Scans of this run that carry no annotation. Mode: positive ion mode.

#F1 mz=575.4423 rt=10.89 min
{"peaks": {"95.016": 21,"147.091": 9,"149.068": 25,"161.072": 8,"173.109": 15,"175.089": 8,"196.073": 31,"267.190": 9,"285.211": 11,"291.214": 23,"294.227": 7,"307.190": 150,"308.193": 34,"325.204": 7,"573.445": 11,"573.483": 18,"573.528": 8,"575.442": 999}}

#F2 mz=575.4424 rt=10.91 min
{"peaks": {"95.015": 29,"107.053": 19,"119.055": 9,"149.069": 27,"159.092": 13,"196.071": 47,"276.218": 11,"285.209": 13,"291.216": 22,"292.218": 9,"307.190": 131,"308.195": 18,"331.251": 11,"339.187": 9,"544.495": 8,"573.450": 32,"573.498": 14,"575.442": 999}}

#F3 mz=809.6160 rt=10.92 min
{"peaks": {"135.089": 6,"369.342": 6,"527.351": 20,"555.230": 9,"583.251": 11,"584.254": 9,"585.468": 7,"670.547": 7,"739.592": 7,"741.596": 7,"753.597": 10,"767.573": 8,"768.572": 8,"806.615": 14,"806.712": 8,"807.608": 12,"807.691": 11,"809.617": 999}}

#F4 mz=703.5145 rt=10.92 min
{"peaks": {"97.067": 43,"109.068": 20,"147.090": 24,"148.093": 19,"161.109": 22,"203.157": 20,"215.161": 23,"311.261": 26,"479.257": 49,"564.442": 96,"565.454": 20,"566.464": 19,"591.384": 111,"592.391": 62,"700.543": 36,"700.594": 24,"701.567": 110,"703.514": 999}}

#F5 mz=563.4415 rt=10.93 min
{"peaks": {"93.038": 15,"107.053": 18,"159.090": 24,"161.069": 16,"161.105": 24,"175.124": 16,"185.110": 18,"226.931": 23,"305.195": 18,"307.191": 187,"308.192": 60,"309.201": 21,"560.385": 14,"560.470": 21,"560.523": 61,"561.433": 37,"561.515": 15,"563.441": 999}}

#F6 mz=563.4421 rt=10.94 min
{"peaks": {"93.035": 14,"119.055": 15,"121.070": 22,"131.057": 15,"133.070": 20,"135.086": 16,"159.092": 17,"161.107": 28,"183.095": 17,"282.264": 21,"305.197": 16,"307.191": 176,"308.190": 53,"309.202": 16,"560.517": 41,"561.427": 35,"561.521": 16,"563.441": 999}}

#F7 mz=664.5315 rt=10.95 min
{"peaks": {"136.046": 58,"279.105": 118,"344.281": 137,"345.287": 44,"358.302": 59,"408.285": 265,"409.291": 66,"422.301": 97,"423.298": 28,"495.260": 62,"551.334": 40,"600.532": 291,"601.538": 125,"602.542": 28,"603.461": 41,"661.487": 49,"662.491": 40,"664.532": 999}}

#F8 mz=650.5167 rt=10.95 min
{"peaks": {"113.029": 40,"330.265": 145,"331.268": 23,"332.282": 38,"348.278": 24,"365.201": 40,"394.268": 227,"395.271": 89,"396.182": 28,"563.445": 90,"564.447": 30,"586.515": 494,"587.515": 145,"588.521": 43,"647.438": 62,"647.514": 25,"648.434": 28,"650.517": 999}}

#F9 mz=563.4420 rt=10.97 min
{"peaks": {"95.015": 13,"105.038": 17,"119.055": 13,"121.070": 20,"133.071": 13,"161.108": 12,"197.110": 11,"307.190": 250,"308.193": 74,"309.206": 18,"560.517": 20,"561.419": 16,"561.522": 14,"563.442": 999}}

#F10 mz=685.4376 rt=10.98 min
{"peaks": {"563.443": 6,"685.438": 999}}

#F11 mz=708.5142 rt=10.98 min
{"peaks": {"439.198": 172,"495.262": 837,"496.266": 279,"497.267": 49,"551.327": 999,"552.330": 340,"553.332": 70,"607.391": 994,"608.395": 439,"609.397": 86,"663.454": 782,"664.458": 383,"665.462": 101}}

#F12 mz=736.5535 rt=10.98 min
{"peaks": {"74.059": 63,"331.179": 29,"358.296": 28,"416.308": 191,"417.307": 42,"480.309": 224,"481.313": 72,"481.366": 32,"482.302": 25,"565.450": 19,"614.547": 41,"669.554": 27,"670.551": 17,"672.558": 269,"673.557": 98,"674.554": 29,"733.619": 18,"736.555": 999}}

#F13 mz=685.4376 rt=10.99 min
{"peaks": {"685.438": 999}}

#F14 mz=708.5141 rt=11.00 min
{"peaks": {"439.199": 108,"495.263": 768,"496.267": 261,"497.270": 42,"551.327": 970,"552.331": 340,"553.334": 63,"607.391": 999,"608.394": 431,"609.396": 79,"663.455": 812,"664.458": 382,"665.464": 91}}

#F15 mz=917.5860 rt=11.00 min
{"peaks": {"503.243": 84,"521.252": 84,"552.270": 134,"565.243": 151,"566.248": 60,"579.260": 524,"580.263": 239,"606.247": 88,"607.255": 272,"608.258": 114,"639.282": 931,"640.283": 342,"641.285": 97,"799.557": 100,"885.561": 407,"886.564": 263,"887.565": 69,"917.586": 999}}

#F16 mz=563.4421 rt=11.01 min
{"peaks": {"95.015": 76,"95.051": 25,"109.069": 27,"119.054": 61,"133.072": 25,"135.091": 26,"145.075": 25,"161.109": 33,"173.106": 28,"175.127": 25,"189.140": 35,"307.191": 355,"308.192": 51,"309.206": 26,"560.524": 41,"561.400": 43,"561.438": 33,"563.442": 999}}

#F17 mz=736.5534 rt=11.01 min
{"peaks": {"74.059": 137,"416.307": 150,"417.310": 48,"418.320": 22,"480.307": 232,"481.308": 95,"482.309": 21,"614.548": 44,"615.554": 23,"630.545": 40,"663.460": 13,"669.548": 49,"670.550": 23,"672.556": 293,"673.563": 125,"674.563": 20,"736.555": 999}}

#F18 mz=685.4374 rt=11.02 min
{"peaks": {"685.438": 999}}

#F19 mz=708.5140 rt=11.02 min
{"peaks": {"439.197": 146,"440.201": 41,"495.262": 844,"496.265": 280,"497.269": 42,"551.326": 999,"552.330": 369,"553.333": 63,"607.390": 959,"608.394": 417,"609.399": 74,"663.455": 728,"664.458": 350,"665.461": 77}}

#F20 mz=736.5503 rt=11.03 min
{"peaks": {"74.058": 103,"416.306": 158,"417.311": 50,"418.321": 25,"480.308": 287,"481.309": 75,"482.314": 18,"551.324": 14,"614.549": 26,"615.547": 12,"630.544": 20,"669.540": 42,"670.547": 22,"672.556": 249,"673.560": 140,"674.558": 26,"736.555": 999}}

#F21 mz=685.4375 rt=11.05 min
{"peaks": {"685.437": 999}}

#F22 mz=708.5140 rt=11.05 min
{"peaks": {"439.197": 167,"440.202": 47,"495.262": 944,"496.266": 302,"497.270": 56,"551.327": 999,"552.330": 382,"553.332": 63,"607.390": 949,"608.393": 420,"609.396": 82,"663.455": 703,"664.459": 335,"665.459": 70}}

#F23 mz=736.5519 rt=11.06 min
{"peaks": {"74.059": 32,"358.298": 17,"416.307": 188,"417.310": 49,"418.325": 36,"454.293": 12,"480.307": 258,"481.308": 72,"482.311": 19,"614.548": 35,"615.556": 15,"630.543": 26,"669.541": 48,"670.545": 31,"672.557": 280,"673.561": 139,"674.556": 36,"736.555": 999}}

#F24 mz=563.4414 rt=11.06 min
{"peaks": {"95.015": 53,"107.053": 11,"121.070": 11,"131.057": 11,"133.072": 10,"135.089": 10,"145.074": 10,"147.090": 9,"149.069": 32,"157.075": 10,"159.092": 10,"161.071": 14,"173.109": 9,"285.208": 16,"307.190": 221,"308.193": 50,"560.519": 25,"563.441": 999}}

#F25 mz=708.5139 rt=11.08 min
{"peaks": {"439.195": 163,"495.263": 825,"496.265": 242,"497.269": 49,"551.327": 999,"552.332": 338,"553.338": 42,"607.390": 869,"608.394": 408,"609.394": 69,"639.496": 66,"663.456": 754,"664.458": 330,"665.461": 51}}

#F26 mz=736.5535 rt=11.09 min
{"peaks": {"194.058": 41,"416.302": 160,"417.313": 55,"418.313": 49,"429.377": 36,"454.288": 67,"480.312": 356,"481.310": 131,"601.529": 47,"614.543": 45,"615.553": 47,"669.545": 246,"670.547": 138,"672.553": 294,"673.560": 194,"733.596": 50,"733.640": 41,"736.553": 999}}

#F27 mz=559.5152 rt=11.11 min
{"peaks": {"95.015": 172,"107.053": 41,"119.055": 28,"121.071": 45,"131.057": 35,"135.089": 27,"145.074": 36,"149.070": 106,"159.092": 30,"161.072": 36,"285.208": 36,"307.190": 654,"308.194": 45,"325.204": 27,"559.516": 999}}

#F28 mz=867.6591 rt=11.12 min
{"peaks": {"104.075": 7,"158.936": 10,"322.121": 7,"327.178": 7,"329.135": 8,"543.366": 7,"563.440": 54,"564.449": 48,"565.460": 8,"585.387": 14,"591.264": 19,"592.267": 10,"593.268": 6,"797.663": 7,"799.572": 12,"865.659": 13,"867.660": 999}}

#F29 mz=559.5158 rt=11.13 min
{"peaks": {"93.036": 17,"95.015": 92,"107.054": 18,"119.055": 18,"121.071": 17,"131.057": 16,"133.072": 18,"145.075": 13,"147.090": 13,"149.069": 57,"159.091": 16,"161.070": 22,"173.109": 14,"175.125": 14,"285.207": 33,"307.191": 316,"308.195": 21,"559.516": 999}}

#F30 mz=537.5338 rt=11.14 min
{"peaks": {"281.280": 169,"282.265": 999,"283.268": 209,"299.293": 206,"300.300": 44}}

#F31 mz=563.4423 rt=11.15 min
{"peaks": {"93.034": 9,"95.015": 47,"107.053": 14,"119.055": 12,"121.070": 10,"135.088": 10,"145.074": 11,"147.088": 9,"149.069": 28,"157.077": 11,"161.071": 12,"161.107": 9,"307.190": 123,"308.194": 35,"560.519": 226,"561.522": 58,"563.442": 999}}

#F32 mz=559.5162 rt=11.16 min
{"peaks": {"95.015": 20,"121.070": 8,"135.091": 5,"145.075": 6,"149.069": 13,"161.073": 6,"279.215": 7,"307.191": 68,"559.516": 999}}

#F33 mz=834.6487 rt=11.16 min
{"peaks": {"834.527": 7,"834.649": 999}}

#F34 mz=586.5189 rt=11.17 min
{"peaks": {"95.016": 91,"121.072": 118,"131.056": 93,"149.070": 175,"163.084": 82,"211.129": 94,"281.279": 161,"282.268": 948,"283.267": 730,"285.205": 84,"299.291": 298,"300.298": 317,"307.190": 106,"331.249": 999,"332.253": 230,"538.537": 183,"539.544": 120,"584.501": 135}}

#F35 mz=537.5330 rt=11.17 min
{"peaks": {"281.279": 169,"282.265": 999,"283.269": 201,"299.293": 171,"300.315": 43}}

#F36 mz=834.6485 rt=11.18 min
{"peaks": {"834.648": 999}}

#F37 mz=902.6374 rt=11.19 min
{"peaks": {"834.649": 999,"835.651": 536,"836.655": 153}}

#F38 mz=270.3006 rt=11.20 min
{"peaks": {"83.050": 46,"97.068": 23,"102.092": 20,"148.061": 28,"156.144": 21,"184.184": 27,"186.199": 307,"226.235": 143,"227.238": 20,"268.249": 22,"270.301": 999}}

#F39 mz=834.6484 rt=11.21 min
{"peaks": {"496.320": 5,"834.648": 999}}

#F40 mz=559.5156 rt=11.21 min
{"peaks": {"84.047": 6,"95.014": 9,"199.126": 6,"307.191": 83,"359.046": 6,"557.289": 7,"557.472": 9,"559.517": 999}}

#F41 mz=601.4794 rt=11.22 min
{"peaks": {"196.072": 63,"226.932": 57,"326.235": 101,"349.266": 54,"361.307": 52,"527.214": 44,"580.550": 48,"598.525": 104,"599.494": 188,"601.480": 999}}

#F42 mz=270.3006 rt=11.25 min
{"peaks": {"184.184": 81,"186.200": 203,"187.202": 24,"226.235": 148,"254.232": 35,"268.250": 60,"270.301": 999}}

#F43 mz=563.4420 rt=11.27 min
{"peaks": {"93.035": 39,"95.015": 47,"133.072": 35,"149.066": 53,"158.941": 34,"226.935": 42,"264.253": 193,"279.216": 33,"281.280": 43,"282.268": 83,"307.189": 258,"308.194": 47,"309.206": 43,"560.382": 42,"560.521": 728,"561.354": 64,"561.521": 199,"563.442": 999}}

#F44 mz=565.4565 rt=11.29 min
{"peaks": {"119.056": 44,"121.070": 33,"135.088": 28,"145.076": 27,"158.940": 27,"264.253": 169,"265.258": 42,"279.216": 35,"282.263": 53,"307.191": 221,"308.193": 38,"309.202": 42,"310.295": 26,"563.378": 24,"563.441": 601,"565.457": 999}}

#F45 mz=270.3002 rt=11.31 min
{"peaks": {"95.052": 44,"102.094": 57,"145.074": 20,"146.078": 30,"148.060": 24,"184.184": 45,"186.199": 447,"226.234": 131,"227.238": 45,"268.248": 29,"270.299": 999}}

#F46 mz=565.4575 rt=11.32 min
{"peaks": {"93.035": 57,"107.053": 39,"119.056": 68,"121.073": 74,"123.086": 40,"133.073": 51,"147.090": 66,"149.070": 82,"159.091": 63,"163.087": 51,"264.254": 116,"265.254": 41,"282.264": 59,"307.192": 244,"309.203": 68,"310.211": 61,"563.442": 768,"565.458": 999}}

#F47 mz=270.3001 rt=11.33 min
{"peaks": {"95.053": 23,"111.086": 22,"132.958": 20,"133.074": 29,"143.057": 26,"148.060": 24,"156.150": 31,"184.184": 54,"186.200": 335,"187.203": 57,"226.237": 98,"227.240": 32,"270.299": 999}}

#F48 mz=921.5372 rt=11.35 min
{"peaks": {"583.213": 56,"593.196": 102,"625.221": 999,"626.225": 395,"627.221": 362,"628.224": 128,"642.225": 141,"643.232": 540,"644.236": 222,"645.229": 182,"646.234": 63,"903.529": 102,"904.531": 70,"905.526": 50,"919.692": 353,"921.536": 139}}

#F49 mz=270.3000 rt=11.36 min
{"peaks": {"102.095": 54,"133.076": 37,"184.184": 43,"186.200": 416,"226.235": 179,"227.237": 72,"230.117": 32,"254.232": 46,"268.247": 67,"270.300": 999}}

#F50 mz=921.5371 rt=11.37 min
{"peaks": {"583.209": 58,"593.193": 67,"625.221": 999,"626.225": 431,"627.221": 382,"628.222": 115,"642.229": 79,"643.233": 384,"644.235": 173,"645.230": 150,"646.233": 50,"903.527": 107,"904.524": 65,"905.525": 47,"919.688": 67,"921.539": 111}}

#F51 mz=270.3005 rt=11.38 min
{"peaks": {"83.048": 27,"102.095": 38,"128.116": 22,"170.166": 25,"186.199": 288,"187.203": 35,"226.237": 199,"254.232": 29,"256.245": 21,"270.300": 999}}

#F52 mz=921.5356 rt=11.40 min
{"peaks": {"565.197": 47,"583.210": 54,"593.194": 87,"625.222": 999,"626.224": 394,"627.220": 373,"628.219": 118,"642.226": 107,"643.233": 365,"644.236": 153,"645.232": 116,"903.526": 99,"904.527": 73,"905.523": 59,"919.693": 49,"921.538": 70}}

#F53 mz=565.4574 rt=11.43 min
{"peaks": {"90.941": 41,"117.038": 24,"158.939": 30,"189.143": 16,"226.930": 89,"227.937": 23,"264.253": 24,"282.265": 31,"284.281": 22,"307.194": 39,"309.205": 55,"310.297": 64,"449.208": 15,"562.521": 15,"563.291": 15,"563.364": 26,"563.443": 79,"565.458": 999}}

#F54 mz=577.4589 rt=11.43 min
{"peaks": {"90.944": 36,"95.050": 35,"135.052": 27,"149.070": 51,"157.080": 23,"161.109": 27,"163.086": 24,"182.055": 22,"187.125": 22,"285.227": 24,"296.321": 50,"307.189": 259,"308.192": 87,"321.264": 23,"574.516": 26,"575.411": 97,"575.467": 39,"577.459": 999}}

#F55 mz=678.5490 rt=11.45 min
{"peaks": {"150.062": 13,"220.146": 14,"331.253": 21,"358.297": 132,"359.301": 37,"360.311": 19,"422.300": 330,"423.302": 63,"424.300": 17,"614.549": 281,"615.553": 119,"616.557": 26,"676.535": 19,"676.594": 14,"678.548": 999}}

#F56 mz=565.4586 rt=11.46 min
{"peaks": {"90.941": 21,"131.056": 13,"133.074": 7,"147.086": 8,"158.939": 20,"161.107": 10,"226.930": 33,"287.232": 11,"307.193": 8,"309.207": 23,"309.317": 6,"310.208": 13,"310.295": 11,"311.215": 7,"311.283": 10,"563.369": 8,"563.444": 37,"565.458": 999}}

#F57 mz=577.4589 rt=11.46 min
{"peaks": {"95.016": 61,"106.931": 28,"121.034": 27,"121.074": 23,"173.106": 25,"175.089": 23,"294.223": 28,"296.320": 35,"307.188": 143,"308.197": 34,"321.263": 26,"324.353": 42,"562.620": 38,"574.393": 24,"574.516": 53,"575.414": 43,"575.495": 36,"577.456": 999}}

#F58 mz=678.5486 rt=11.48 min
{"peaks": {"136.046": 21,"358.298": 156,"359.303": 48,"360.311": 19,"422.300": 363,"423.303": 96,"424.298": 30,"614.548": 300,"615.552": 122,"616.554": 24,"678.548": 999}}

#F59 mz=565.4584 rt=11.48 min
{"peaks": {"95.050": 8,"107.052": 9,"135.088": 11,"145.072": 13,"149.109": 11,"158.938": 8,"199.130": 8,"226.932": 37,"267.249": 8,"282.263": 14,"287.220": 15,"309.207": 20,"310.298": 10,"311.225": 8,"562.531": 10,"563.366": 12,"563.440": 53,"565.457": 999}}

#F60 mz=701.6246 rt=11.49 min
{"peaks": {"108.016": 251,"336.314": 999,"337.319": 190,"382.306": 49,"400.316": 711,"401.319": 163}}

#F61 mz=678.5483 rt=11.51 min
{"peaks": {"136.045": 20,"150.062": 19,"358.298": 144,"359.302": 44,"360.312": 21,"422.300": 377,"423.303": 100,"424.298": 30,"614.548": 297,"615.552": 131,"616.556": 26,"678.548": 999}}

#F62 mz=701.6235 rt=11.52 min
{"peaks": {"108.015": 232,"336.315": 999,"337.319": 241,"382.305": 65,"400.316": 668,"401.318": 149,"402.318": 85}}

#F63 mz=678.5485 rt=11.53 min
{"peaks": {"136.044": 21,"220.147": 19,"358.298": 155,"359.302": 40,"360.312": 32,"422.299": 390,"423.303": 102,"424.299": 27,"614.548": 311,"615.551": 141,"616.556": 30,"678.548": 999}}

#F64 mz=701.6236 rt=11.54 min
{"peaks": {"108.016": 265,"293.265": 41,"336.315": 999,"337.319": 322,"338.327": 42,"382.302": 77,"400.315": 696,"401.319": 191,"402.314": 46}}

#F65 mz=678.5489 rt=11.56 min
{"peaks": {"136.044": 16,"150.062": 23,"358.298": 145,"359.302": 44,"360.312": 23,"422.300": 377,"423.304": 111,"424.302": 24,"614.548": 332,"615.553": 126,"616.556": 25,"678.548": 999}}

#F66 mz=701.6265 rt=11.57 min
{"peaks": {"108.015": 277,"158.939": 58,"226.929": 60,"293.270": 41,"311.256": 55,"336.315": 999,"337.317": 157,"382.304": 76,"383.359": 53,"400.318": 708,"401.316": 156,"402.317": 68}}

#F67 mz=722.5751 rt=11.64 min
{"peaks": {"104.074": 20,"132.073": 17,"233.056": 12,"374.294": 80,"375.296": 47,"438.296": 305,"439.297": 62,"440.296": 23,"501.460": 15,"515.481": 13,"591.475": 30,"658.575": 164,"659.584": 64,"685.437": 77,"686.436": 23,"719.534": 63,"720.518": 32,"722.575": 999}}

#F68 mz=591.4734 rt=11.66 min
{"peaks": {"147.087": 54,"196.072": 91,"226.933": 74,"250.239": 64,"262.236": 109,"303.255": 72,"307.191": 282,"308.194": 63,"310.301": 119,"312.311": 55,"332.252": 59,"338.213": 53,"587.548": 59,"588.546": 538,"589.306": 64,"589.424": 192,"589.550": 218,"591.473": 999}}

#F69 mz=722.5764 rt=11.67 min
{"peaks": {"104.075": 27,"374.292": 129,"375.295": 22,"376.306": 21,"377.315": 17,"438.297": 219,"439.296": 76,"463.345": 19,"587.532": 20,"590.547": 22,"658.577": 220,"659.581": 98,"660.576": 28,"685.439": 64,"686.433": 19,"719.531": 29,"720.531": 32,"722.575": 999}}

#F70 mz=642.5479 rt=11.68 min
{"peaks": {"84.993": 145,"95.052": 57,"109.072": 62,"121.072": 99,"147.089": 122,"157.077": 55,"191.085": 58,"229.100": 49,"243.121": 134,"244.127": 59,"257.137": 83,"282.178": 47,"297.194": 85,"299.186": 999,"300.191": 258,"301.190": 53,"639.531": 79,"640.550": 900}}

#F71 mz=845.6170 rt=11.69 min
{"peaks": {"207.081": 18,"226.932": 15,"233.065": 24,"235.079": 14,"279.070": 46,"280.074": 17,"297.083": 67,"298.086": 14,"673.463": 40,"733.481": 33,"734.485": 16,"734.527": 15,"785.591": 62,"786.601": 35,"787.597": 14,"842.657": 116,"843.660": 67,"845.617": 999}}

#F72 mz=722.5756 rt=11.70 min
{"peaks": {"307.246": 12,"374.293": 89,"375.299": 26,"376.311": 13,"438.296": 253,"439.304": 53,"440.310": 13,"590.542": 24,"643.601": 11,"658.574": 199,"659.583": 88,"660.575": 32,"685.437": 53,"686.434": 19,"708.539": 11,"719.535": 36,"720.514": 20,"722.575": 999}}

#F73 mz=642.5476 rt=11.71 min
{"peaks": {"84.992": 87,"147.089": 91,"177.142": 64,"197.110": 63,"205.101": 196,"215.124": 69,"243.120": 188,"257.136": 140,"271.190": 76,"281.176": 197,"297.191": 250,"298.198": 79,"299.186": 871,"300.189": 199,"344.339": 77,"639.538": 117,"640.551": 999,"642.550": 79}}

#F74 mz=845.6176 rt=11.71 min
{"peaks": {"207.081": 17,"261.062": 16,"279.073": 100,"297.084": 143,"621.360": 20,"650.594": 38,"673.468": 23,"673.511": 18,"710.547": 17,"730.527": 26,"733.474": 35,"734.483": 22,"781.614": 16,"785.597": 77,"786.601": 40,"842.649": 86,"843.661": 90,"845.617": 999}}

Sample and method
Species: Sarcophyton glaucum
Mass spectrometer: maXis
Preparation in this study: Dried coral extracted with dichloromethane-methanol (1:1); reverse phase C18 LC, ESI positive, maXis QTOF; technical replicates and duplicate injections; internal standard added.
Run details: strain: S. glaucum clade F; setting: Turtle Cove; latitude and longitude as deposited: 7.08 N, 134.26 E; extract: dichloromethane-methanol (1:1); method: C18 reverse phase, ESI positive, maXis; material: soft coral crude extract
Title: Sarcophyton coral samples from Palau
